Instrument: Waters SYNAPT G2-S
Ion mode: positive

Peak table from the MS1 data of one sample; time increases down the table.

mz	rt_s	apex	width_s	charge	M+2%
561.061	318	1.5e3	4	-	-
672.996	318	1.2e3	6	-	-
754.997	318	1.2e3	6	-	-
374.962	318	1.1e3	12	-	-
315.054	318	1.0e3	5	-	-
276.093	318	7.3e2	8	-	-
162.013	318	7.3e2	4	-	-
326.019	318	7.0e2	5	-	-
251.136	318	5.4e2	6	-	-
538.967	319	2.7e3	8	-	-
508.989	319	1.7e3	6	-	-
818.969	319	1.7e3	8	-	-
366.974	319	1.7e3	7	-	-
456.965	319	1.5e3	8	-	-
654.961	319	1.3e3	8	-	-
590.993	319	1.1e3	10	-	-
736.968	319	1.1e3	8	-	-
731.992	319	1.1e3	7	-	-
807.072	319	1.0e3	4	-	-
837.002	319	9.5e2	6	1	-
725.068	319	9.3e2	5	-	-
644.958	319	6.2e2	5	-	-
769.002	319	6.1e2	7	-	-
838.978	319	5.4e2	6	-	-
809.960	319	5.3e2	6	-	-
718.976	320	2.4e3	7	1	-
226.044	320	2.1e3	9	1	-
759.978	320	2.0e3	10	2	-
841.982	320	1.9e3	10	-	-
690.998	320	1.2e3	4	-	-
813.996	320	1.0e3	10	-	-
827.017	320	1.0e3	5	-	-
842.482	320	8.9e2	5	-	-
831.003	320	6.1e2	8	2	-
408.959	320	6.0e2	6	-	-
658.037	320	5.9e2	5	-	-
677.976	321	2.6e3	10	-	-
636.974	321	2.4e3	8	2	-
746.999	321	2.0e3	8	-	-
800.980	321	1.9e3	7	2	-
